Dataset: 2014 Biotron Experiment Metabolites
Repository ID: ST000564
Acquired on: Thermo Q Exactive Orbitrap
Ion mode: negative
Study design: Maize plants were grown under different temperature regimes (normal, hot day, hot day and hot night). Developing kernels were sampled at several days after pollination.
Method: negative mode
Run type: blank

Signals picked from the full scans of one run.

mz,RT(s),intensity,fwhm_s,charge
119.025,1006,1.8e4,8,-
857.610,1006,5.9e4,52,-
675.092,1006,3.6e4,8,1
144.977,1006,1.0e5,14,-
900.587,1006,8.0e4,53,-
499.211,1007,7.8e4,43,1
374.906,1007,3.6e4,27,-
230.986,1007,3.0e4,31,-
928.379,1007,1.9e4,5,-
112.040,1007,1.7e4,8,-
142.982,1007,1.7e5,9,-
797.543,1007,2.8e4,14,-
98.906,1007,2.6e4,32,-
100.004,1007,2.6e4,27,-
139.004,1007,1.9e4,16,-
938.536,1008,2.1e4,28,-
100.961,1008,1.1e5,7,-
137.006,1008,2.9e4,21,-
99.008,1008,2.9e4,15,-
110.011,1008,2.0e4,8,-
644.960,1008,1.7e4,5,-
111.007,1008,7.3e4,15,-
140.035,1008,2.4e4,42,-
218.986,1008,1.9e4,9,-
184.984,1008,1.9e4,18,-
125.024,1009,1.9e4,14,-
894.406,1009,1.8e4,12,-
535.178,1009,1.5e5,83,1
142.996,1009,6.5e4,49,-
742.540,1009,5.8e4,29,-
218.067,1009,5.5e4,48,-
927.381,1009,4.8e4,28,-
790.597,1009,3.9e4,52,-
212.979,1009,3.4e4,29,-
798.546,1009,1.6e4,5,-
194.988,1009,1.1e5,47,-
244.985,1009,6.8e4,32,-
75.008,1009,5.8e4,39,-
503.203,1009,3.0e4,33,-
155.874,1009,1.8e4,15,-
100.961,1010,1.1e5,4,-
144.943,1010,2.4e4,12,-
594.963,1010,2.4e4,20,-
891.547,1010,2.1e4,9,-
475.208,1010,2.0e4,25,-
189.931,1010,1.7e5,76,1
98.972,1010,5.7e4,25,-
344.978,1010,3.6e4,31,-
165.041,1010,1.8e4,3,-
318.952,1010,1.6e4,4,-
313.078,1011,3.5e4,5,-
224.999,1011,2.6e4,22,-
257.919,1011,5.2e4,69,-
741.518,1011,3.7e4,12,-
123.902,1011,1.9e4,6,-
122.976,1011,1.9e4,7,-
112.960,1011,1.7e4,9,-
112.982,1011,6.7e4,29,-
867.406,1011,2.4e4,25,-
159.030,1011,2.3e4,24,-
223.046,1011,2.0e4,2,-
655.159,1011,1.8e4,3,1
806.494,1012,1.8e5,14,-
112.015,1012,2.5e4,19,-
246.098,1012,2.2e4,30,-
115.003,1012,2.1e4,3,-
184.916,1012,1.7e4,5,-
187.098,1012,2.0e4,20,-
136.863,1013,1.9e5,62,-
807.499,1013,9.1e4,14,-
93.008,1013,8.8e4,15,-
407.203,1013,4.4e4,8,-
154.996,1013,3.4e4,33,-
821.566,1013,3.2e4,28,1
325.906,1013,3.0e4,66,-
888.551,1013,2.4e4,21,-
924.594,1013,1.8e4,39,-
380.976,1013,1.7e4,4,-
926.381,1013,7.1e4,50,-
874.482,1013,6.0e4,14,1
817.616,1013,3.5e4,12,-
138.860,1013,3.4e4,27,-
112.955,1013,3.1e4,6,-
178.843,1013,1.6e4,1,-
740.514,1013,1.5e5,14,-
224.803,1013,2.0e4,12,-
90.994,1014,3.4e4,4,-
942.469,1014,2.7e4,12,-
242.907,1014,1.6e4,2,-
844.608,1014,4.7e4,49,-
112.960,1014,1.6e4,9,-
188.933,1014,4.6e4,25,-
308.916,1014,2.7e4,13,-
164.947,1014,2.3e4,16,-
119.947,1014,1.8e4,10,-
870.547,1015,6.0e4,48,-
179.903,1015,1.7e4,8,-
92.006,1015,1.7e5,25,-
806.578,1015,3.9e4,15,-
825.562,1015,2.2e4,5,-
809.516,1015,1.6e4,6,-
176.843,1015,2.1e4,6,-
100.961,1016,1.1e5,5,-
326.903,1016,9.1e4,29,-
808.501,1016,2.7e4,12,-
655.003,1016,1.9e4,4,-
882.592,1016,1.1e5,11,1
805.578,1016,7.9e4,47,-
769.600,1016,2.8e4,8,1
603.166,1016,2.6e4,20,-
197.029,1016,2.0e4,3,-
142.981,1016,1.5e5,3,-
820.562,1016,5.8e4,44,-
872.561,1016,3.4e4,40,-
800.546,1016,2.7e4,11,-
258.916,1017,1.4e5,29,-
264.072,1017,4.7e4,42,-
240.929,1017,4.3e4,25,-
950.581,1017,3.1e4,10,1
111.009,1017,2.4e4,15,-
461.377,1017,1.8e4,5,-
804.575,1017,1.7e5,48,-
136.910,1017,2.6e4,15,-
653.006,1017,1.7e4,4,-
746.504,1017,1.5e5,21,-
294.982,1017,4.3e4,32,-
168.989,1017,3.0e4,33,-
770.565,1017,2.3e4,2,-
814.494,1017,2.2e4,12,-
96.969,1018,1.4e5,13,-
128.960,1018,3.7e4,28,-
82.971,1018,3.1e4,24,-
180.989,1018,2.6e4,30,-
993.366,1018,1.9e4,8,-
191.928,1018,1.6e4,3,-
104.954,1018,1.2e5,20,-
197.963,1018,2.9e4,31,-
172.941,1018,2.8e4,16,-
162.982,1018,1.7e5,41,-
816.613,1018,1.4e5,13,-
768.594,1018,5.2e4,12,-
180.924,1018,2.9e4,16,-
144.992,1019,9.6e4,130,-
130.992,1019,3.6e4,35,-
747.510,1019,4.3e4,20,-
182.921,1019,1.7e4,9,-
803.564,1020,1.5e5,50,-
114.990,1020,1.2e5,35,-
87.008,1020,1.1e5,27,-
695.465,1020,9.3e4,26,1
141.067,1020,3.7e4,36,-
854.592,1020,2.3e4,13,-
166.908,1020,2.1e4,7,-
146.966,1020,2.0e4,4,-
928.379,1020,1.6e4,2,-
112.999,1020,1.7e5,28,-
925.376,1020,1.1e5,69,-
262.976,1020,2.6e4,28,-
673.096,1020,2.1e4,3,-
209.046,1021,1.9e5,6,-
164.058,1021,1.9e5,1,-
218.047,1021,1.9e5,6,-
162.067,1021,1.7e5,6,-
185.083,1021,1.7e5,5,-
212.069,1021,1.6e5,5,-
238.084,1021,1.6e5,3,-
112.006,1021,1.5e5,2,-
248.068,1021,1.5e5,5,-
187.026,1021,1.5e5,3,-
186.030,1021,1.4e5,2,-
246.053,1021,1.4e5,2,-
181.015,1021,1.4e5,6,-
194.022,1021,1.4e5,3,-
236.057,1021,1.3e5,4,-
203.057,1021,1.3e5,5,-
201.065,1021,1.2e5,5,-
189.053,1021,1.2e5,2,-
200.046,1021,1.2e5,3,-
247.073,1021,1.2e5,5,-
202.037,1021,1.1e5,3,-
199.026,1021,1.9e5,4,-
151.062,1021,1.9e5,2,-
201.053,1021,1.9e5,3,-
171.019,1021,1.8e5,5,-
211.062,1021,1.8e5,3,-
208.038,1021,1.8e5,5,-
225.052,1021,1.8e5,5,-
126.022,1021,1.8e5,2,-
179.057,1021,1.8e5,6,-
186.066,1021,1.8e5,5,-
150.055,1021,1.8e5,2,-
237.089,1021,1.7e5,2,-
204.052,1021,1.7e5,3,-
222.066,1021,1.7e5,4,-
226.073,1021,1.7e5,5,-
222.042,1021,1.7e5,5,-
191.057,1021,1.6e5,4,-
237.053,1021,1.5e5,3,-
187.038,1021,1.5e5,3,-
223.037,1021,1.5e5,2,-
